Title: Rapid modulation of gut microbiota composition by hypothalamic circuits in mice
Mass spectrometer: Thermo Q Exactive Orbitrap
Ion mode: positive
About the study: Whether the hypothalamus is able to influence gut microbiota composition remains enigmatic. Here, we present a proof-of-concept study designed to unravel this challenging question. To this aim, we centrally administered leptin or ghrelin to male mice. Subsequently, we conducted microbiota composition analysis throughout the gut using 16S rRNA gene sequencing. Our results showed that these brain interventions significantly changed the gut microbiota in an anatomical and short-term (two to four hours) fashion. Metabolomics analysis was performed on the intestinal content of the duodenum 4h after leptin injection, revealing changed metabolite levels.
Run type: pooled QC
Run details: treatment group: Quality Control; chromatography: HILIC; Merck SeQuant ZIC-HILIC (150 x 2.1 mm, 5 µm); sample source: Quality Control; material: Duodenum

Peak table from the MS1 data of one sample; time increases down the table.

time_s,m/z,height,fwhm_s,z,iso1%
118,173.1284,3.1e5,13,-,-
118,476.3059,2.5e5,16,-,-
118,340.2225,2.2e5,16,-,-
118,413.2390,2.1e5,13,-,-
118,177.1637,2.0e5,20,-,-
118,195.1742,1.9e5,20,-,-
118,204.0865,1.0e5,13,-,-
121,417.2337,4.9e5,13,-,-
121,526.2687,1.3e5,16,-,-
121,504.2478,1.0e5,13,-,-
121,555.3494,7.6e4,20,-,-
121,502.2869,4.4e4,20,-,-
125,151.0614,1.7e6,177,-,-
125,425.2388,1.1e6,13,1,20
125,497.3580,9.4e5,13,1,26
125,844.6862,8.7e5,13,1,51
125,190.1072,6.4e5,13,-,-
125,334.1426,5.7e5,13,-,-
125,480.3314,4.9e5,13,1,24
125,332.1633,4.1e5,16,-,-
125,185.1284,3.6e5,13,-,-
125,123.0854,3.4e5,20,-,-
125,170.0810,3.1e5,16,-,-
125,213.1231,3.1e5,23,-,-
125,172.0967,2.8e5,23,-,-
125,155.1177,2.7e5,39,-,-
125,399.2234,2.6e5,13,-,-
125,118.0498,2.5e5,10,-,-
125,568.4563,2.1e5,16,-,-
125,816.6555,1.7e5,13,-,-
125,300.1548,1.6e5,13,-,-
125,483.3432,1.4e5,13,-,-
125,320.1601,1.1e5,13,-,-
125,473.2250,1.0e5,26,-,-
125,159.1127,9.2e4,23,-,-
125,842.6706,8.7e4,13,-,-
125,166.1226,8.6e4,13,-,-
125,168.1018,8.6e4,16,-,-
125,167.0736,7.4e4,16,-,-
125,372.2125,6.9e4,26,-,-
125,340.1860,6.6e4,13,-,-
125,224.1279,5.9e4,13,-,-
125,267.1715,5.8e4,190,-,-
128,444.2447,1.7e6,13,1,21
128,669.4138,8.5e5,13,1,41
128,551.2854,8.2e5,13,-,-
128,183.1127,7.8e5,13,-,-
128,461.2714,7.5e5,13,-,-
128,164.0738,6.9e5,13,-,-
128,540.4254,2.8e5,17,1,30
128,342.2017,2.5e5,16,-,-
128,141.0038,2.3e5,13,-,-
128,818.6708,2.2e5,16,1,44
128,441.2701,2.1e5,13,-,-
128,790.6396,2.0e5,17,-,-
128,595.3805,1.5e5,13,-,-
128,466.3160,1.5e5,17,-,-
128,832.6856,6.8e4,13,-,-
128,651.3921,4.9e4,33,-,-
128,385.1859,4.1e4,13,-,-
131,408.2925,1.5e6,13,1,24
131,291.1004,1.4e6,13,-,-
131,884.5427,5.9e5,13,1,54
131,139.1117,3.2e5,13,-,-
131,402.1687,2.3e5,10,-,-
131,169.0970,2.2e5,13,-,-
131,389.1847,2.2e5,13,-,-
131,762.6079,2.0e5,13,-,-
131,447.2597,1.6e5,13,-,-
131,520.3323,1.1e5,17,-,-
131,288.1437,9.4e4,13,-,-
131,860.5422,7.5e4,13,-,-
131,552.3747,6.9e4,13,-,-
131,158.0811,6.9e4,20,-,-
131,385.2721,5.3e4,20,-,-
134,734.5767,1.6e6,13,1,41
134,526.3230,5.2e5,13,1,27
134,597.3061,4.0e5,23,1,29
134,288.1550,9.7e4,13,-,-
134,148.0967,6.4e4,23,-,-
138,141.1022,4.1e5,17,-,-
138,332.1810,3.6e5,20,-,-
138,320.1269,2.8e5,13,-,-
138,361.1963,1.5e5,13,-,-
138,226.1184,8.1e4,20,-,-
138,246.0971,7.9e4,43,-,-
138,287.1791,5.1e4,20,-,-
138,158.0964,4.3e4,79,-,-
141,413.2753,1.7e6,13,1,22
141,217.1181,1.0e6,13,-,-
141,496.3120,7.7e5,17,1,25
141,435.1904,6.5e5,13,-,-
141,340.2301,4.1e5,13,-,-
141,175.1480,3.2e5,10,-,-
141,261.1441,2.9e5,13,-,-
141,329.1525,2.8e5,13,-,-
141,277.0849,2.0e5,13,-,-
141,364.1863,1.6e5,36,-,-
141,282.1191,1.6e5,17,-,-
141,468.2812,1.0e5,13,-,-
141,126.0913,9.9e4,10,-,-
141,443.2313,9.0e4,13,-,-
141,581.3650,7.8e4,13,-,-
141,455.2493,7.6e4,13,-,-
141,200.0917,6.4e4,17,-,-
141,314.1706,5.6e4,17,-,-
141,466.1983,3.9e4,17,-,-
144,357.2127,1.1e6,17,1,16
144,427.2546,8.2e5,13,1,25
144,836.5426,8.1e5,17,1,51
144,258.1445,5.9e5,17,1,10
144,248.1139,4.8e5,13,-,-
144,445.2651,3.4e5,13,-,-
144,358.1970,2.8e5,13,-,-
144,484.2759,2.6e5,13,-,-
144,392.1911,1.8e5,17,-,-
144,650.3890,1.5e5,13,-,-
144,366.1755,1.3e5,10,-,-
144,629.3313,1.1e5,13,-,-
144,429.2339,1.0e5,36,-,-
144,234.0792,9.9e4,23,-,-
144,448.2535,9.8e4,20,-,-
144,348.1581,9.6e4,10,-,-
144,583.2904,9.0e4,23,-,-
144,394.1964,8.8e4,17,-,-
144,374.1627,7.3e4,13,-,-
144,273.1632,6.4e4,23,-,-
144,514.3219,5.7e4,49,-,-
144,126.0549,5.4e4,23,-,-
144,500.2516,5.1e4,13,-,-
144,134.0811,4.6e4,43,-,-
144,450.2336,3.9e4,27,-,-
144,178.1225,3.8e4,62,-,-
148,399.2597,1.3e6,17,1,21
148,359.1919,1.2e6,13,1,14
148,180.0878,6.2e5,13,-,-
148,486.2919,4.3e5,13,-,-
148,98.0600,3.5e5,131,-,-
148,376.2185,3.0e5,13,-,-
148,544.3126,2.1e5,30,1,32
148,480.2776,1.8e5,20,1,26
148,418.2252,1.4e5,17,1,27
148,374.1913,1.1e5,13,-,-
148,287.1598,1.0e5,20,-,-
148,182.9850,1.0e5,98,-,-
148,812.5423,1.0e5,13,-,-
148,463.2211,7.3e4,13,-,-
148,264.1437,6.1e4,27,-,-
148,242.1384,5.9e4,20,-,-
151,100.0756,1.4e6,75,-,-
151,256.1287,8.9e5,17,-,-
151,123.0853,8.7e5,13,-,-
151,161.0919,3.3e5,17,-,-
151,540.3381,2.4e5,17,1,29
151,482.3292,2.1e5,20,1,30
151,362.1375,2.0e5,13,-,-
151,232.1289,2.0e5,17,-,-
151,388.1529,2.0e5,13,-,-
151,304.1321,1.2e5,13,-,-
151,557.3612,1.1e5,13,-,-
151,182.0810,7.8e4,20,-,-
151,383.2286,6.6e4,17,-,-
151,235.1690,4.9e4,20,-,-
151,642.4200,4.1e4,17,-,-
151,108.0574,4.0e4,65,-,-
151,768.5517,3.9e4,26,-,-
154,529.2936,9.6e5,17,1,33
154,484.3126,6.4e5,13,1,23
154,147.0763,6.2e5,13,-,-
154,88.0756,3.7e5,89,-,-
154,524.3437,3.6e5,13,-,-
154,129.0657,3.2e5,13,-,-
154,185.0918,2.8e5,17,-,-
154,431.2491,2.3e5,17,1,28
154,434.2375,2.1e5,17,-,-
154,223.1690,1.5e5,17,-,-
154,327.1657,1.3e5,13,-,-
154,100.1120,9.5e4,122,-,-
154,450.2694,9.5e4,20,-,-
154,770.5685,9.4e4,17,-,-
154,337.2723,8.6e4,26,-,-
154,626.3876,8.3e4,13,-,-
154,573.3566,7.8e4,17,-,-
154,385.2074,7.7e4,13,-,-
154,512.3425,6.4e4,20,-,-
154,166.1225,5.9e4,33,-,-
154,443.2495,5.2e4,46,-,-
154,95.0634,5.1e4,16,-,-
154,235.0744,5.0e4,30,-,-
154,440.3364,4.5e4,138,-,-
154,446.2375,3.7e4,17,-,-
158,371.2283,8.9e5,23,1,21
158,512.3073,7.2e5,13,-,-
158,276.1008,6.8e5,17,-,-
158,321.1110,6.2e5,13,-,-
158,292.1208,4.2e5,13,-,-
158,146.0269,4.1e5,26,-,-
158,769.4806,3.9e5,13,-,-
158,788.5423,3.7e5,17,1,53
158,202.1072,3.5e5,20,-,-
158,420.2453,3.3e5,13,-,-
158,105.0423,3.1e5,17,-,-
158,442.2650,2.7e5,26,1,24
158,303.1545,2.6e5,13,1,25
158,226.1434,2.5e5,16,-,-
158,332.1633,2.5e5,13,-,-
158,411.2597,2.4e5,16,-,-
158,375.1689,2.4e5,16,-,-
158,114.0549,2.4e5,16,-,-
158,790.5576,2.3e5,17,1,41
158,83.0803,2.1e5,39,-,-
158,318.1653,1.9e5,13,-,-
158,284.1601,1.8e5,17,-,-
158,315.1366,1.5e5,17,-,-
158,387.2233,1.5e5,20,-,-
158,344.1811,1.4e5,13,-,-
158,348.1469,1.4e5,13,-,-
158,742.5369,1.4e5,13,-,-
158,666.3841,1.2e5,16,-,-
158,173.0848,1.1e5,13,-,-
158,174.1487,1.1e5,13,-,-
158,461.2597,9.1e4,36,-,-
158,255.1335,8.9e4,13,-,-
158,130.0611,6.0e4,23,-,-
158,472.2758,5.9e4,30,-,-
158,501.2900,5.0e4,13,-,-
158,115.0631,4.8e4,69,-,-
158,502.4975,4.5e4,53,-,-
158,548.3245,4.5e4,36,-,-
158,86.0235,4.4e4,72,-,-
158,387.2008,4.1e4,13,-,-
158,123.0599,4.1e4,17,-,-
161,189.0868,1.1e6,13,-,-
161,139.0501,1.7e5,13,-,-
161,340.2588,1.6e5,16,-,-
161,150.0772,1.6e5,13,-,-
161,118.0684,1.2e5,20,-,-
161,494.3103,9.9e4,13,-,-
161,263.0844,9.5e4,16,-,-
161,628.4040,8.5e4,20,-,-
161,328.1037,6.5e4,19,-,-
161,234.1333,4.5e4,16,-,-
161,109.0715,4.5e4,102,-,-
164,513.2974,3.1e5,20,1,26
164,152.0541,2.6e5,13,-,-
164,430.2945,2.0e5,10,-,-
164,367.1526,2.0e5,13,-,-
164,448.3050,1.7e5,10,-,-
164,282.0825,1.2e5,26,-,-
164,309.0745,9.9e4,13,-,-
164,529.3292,7.4e4,13,-,-
164,700.3679,6.9e4,13,-,-
164,251.1849,4.1e4,111,-,-
167,416.2132,1.7e6,13,1,18
167,130.0498,1.3e6,10,1,5
167,433.2400,6.7e5,13,-,-
167,510.3279,4.8e5,29,1,29
167,498.3249,3.7e5,20,1,35
167,300.1913,3.4e5,20,1,12
167,316.1862,2.8e5,23,-,-
167,447.2593,2.7e5,13,-,-
167,718.5379,2.3e5,16,1,39
167,245.0951,2.2e5,16,-,-
167,335.2114,1.9e5,13,-,-
167,438.2692,1.9e5,13,-,-
167,171.0761,1.5e5,16,-,-
167,346.1963,1.4e5,33,-,-
167,388.2071,1.3e5,19,-,-
167,350.1703,1.3e5,13,-,-
167,746.5681,1.3e5,26,1,58
167,308.2214,1.3e5,19,-,-
167,696.4281,1.1e5,20,-,-
167,532.2934,1.1e5,13,-,-
167,82.0526,1.0e5,101,-,-
167,273.1440,6.7e4,26,-,-
167,470.2604,5.9e4,13,-,-
167,91.0947,5.2e4,62,-,-
171,184.0602,8.8e5,19,1,8
171,118.0861,7.8e5,72,-,-
171,84.0573,6.3e5,23,-,-
171,294.2058,6.3e5,16,1,18
171,659.3387,5.6e5,13,-,-
171,408.2925,3.9e5,10,-,-
171,201.1231,3.2e5,13,-,-
171,162.1132,3.0e5,16,-,-
171,189.1232,2.2e5,16,-,-
171,627.3683,2.2e5,23,-,-
171,175.1073,1.6e5,23,-,-
171,415.2184,1.1e5,13,-,-
171,462.2323,1.0e5,23,-,-
171,81.0423,9.8e4,23,-,-
171,403.1992,7.5e4,23,-,-
171,380.1923,6.7e4,13,-,-
171,171.1125,5.8e4,13,-,-
171,494.2565,5.7e4,20,-,-
171,145.1083,4.7e4,53,-,-
174,130.0862,1.6e6,56,-,-
174,290.1164,1.6e6,13,-,-
174,162.0527,1.3e6,16,-,-
174,482.2934,1.2e6,23,1,30
174,162.0653,1.1e6,13,-,-
174,162.0511,1.1e6,13,-,-
174,661.3547,7.3e5,13,-,-
174,162.0639,6.2e5,13,-,-
174,229.1180,5.8e5,26,1,12
174,326.1341,5.2e5,10,-,-
174,162.0491,5.1e5,13,-,-
174,114.0371,4.9e5,13,-,-
174,116.0528,4.9e5,13,-,-
174,327.1003,4.9e5,13,-,-
174,675.3335,4.4e5,20,1,42
174,162.0039,4.3e5,10,-,-
174,203.1025,3.3e5,16,-,-
174,67.0417,3.2e5,13,-,-
174,428.2496,3.1e5,23,1,21
174,122.0269,2.4e5,20,-,-
174,431.2319,2.2e5,13,-,-
174,347.1378,2.1e5,10,-,-
174,212.0915,1.6e5,23,-,-
174,203.0846,1.6e5,20,-,-
174,382.4398,1.5e5,13,-,-
174,99.0262,1.2e5,13,-,-
174,148.0417,1.2e5,13,-,-
174,378.1678,1.2e5,13,-,-
174,528.3166,1.1e5,13,-,-
174,117.0739,8.8e4,20,-,-
174,430.2286,7.1e4,19,-,-
174,106.0524,6.9e4,75,-,-
174,203.1389,5.7e4,76,-,-
174,228.1226,5.2e4,13,-,-
177,110.0200,1.5e5,45,-,-
180,130.1589,1.4e6,23,-,-
180,233.1129,1.1e6,13,-,-
180,272.1601,7.5e5,13,1,14
180,215.1024,6.2e5,16,-,-
180,210.1486,5.4e5,13,-,-
180,120.0654,4.8e5,16,-,-
180,343.1968,4.0e5,19,1,20
180,406.1701,3.3e5,19,-,-
180,147.0763,2.8e5,19,-,-
180,371.1918,2.8e5,16,-,-
180,416.2271,2.4e5,36,-,-
180,243.1336,9.6e4,29,-,-
180,108.0807,9.0e4,26,-,-
180,504.2778,8.9e4,19,-,-
180,448.2172,7.8e4,26,-,-
180,128.0818,4.8e4,49,-,-
180,413.2383,4.3e4,19,-,-
180,97.0759,3.8e4,62,-,-
184,360.3617,1.7e6,10,-,-
184,208.0602,7.1e5,16,-,-
184,102.0913,5.9e5,111,-,-
184,79.0291,4.8e5,140,-,-
184,286.1760,3.0e5,16,-,-
184,317.1889,2.9e5,19,-,-
184,83.0405,2.7e5,42,-,-
184,126.0549,1.9e5,10,-,-
184,375.1293,1.8e5,16,-,-
184,444.2446,1.6e5,16,-,-
184,458.2603,1.1e5,16,-,-
184,198.0761,1.1e5,23,-,-
184,138.0661,1.1e5,13,-,-
184,460.2184,8.9e4,13,-,-
184,167.0894,4.2e4,147,-,-
187,137.0457,9.0e5,16,-,-
187,134.0954,7.1e5,10,-,-
187,318.3153,6.5e5,13,-,-
187,283.1031,3.2e5,13,-,-
187,76.0753,8.4e4,13,-,-
187,520.2752,8.0e4,13,-,-
190,76.0736,1.3e6,10,-,-
190,276.2684,1.1e6,10,-,-
190,91.0514,9.1e5,10,-,-
190,290.2842,8.7e5,10,-,-
190,91.0507,3.1e5,10,-,-
190,83.0805,2.5e5,32,-,-
190,92.0019,1.5e5,26,-,-
190,616.3291,1.2e5,13,-,-
190,357.3548,7.0e4,39,-,-
190,81.0643,5.6e4,160,-,-
190,211.1327,5.2e4,19,-,-
190,83.0720,4.0e4,23,-,-
193,514.2829,1.6e6,23,1,28
193,496.2719,1.2e6,26,1,31
193,375.1868,1.1e6,13,1,17
193,496.3086,7.0e5,23,1,27
193,371.2283,4.3e5,39,1,17
193,303.1699,3.2e5,10,-,-
193,288.1550,1.8e5,19,-,-
193,143.0814,1.2e5,29,-,-
193,157.0970,1.1e5,29,-,-
193,502.2684,9.4e4,16,-,-
197,130.1589,1.4e6,13,-,-
197,146.9802,6.0e5,82,-,-
197,240.0686,1.7e5,13,-,-
197,102.0619,1.3e5,13,-,-
200,103.0632,5.0e5,13,-,-
200,304.1510,4.8e5,29,-,-
200,298.3463,3.7e5,10,-,-
200,560.3363,3.7e5,13,-,-
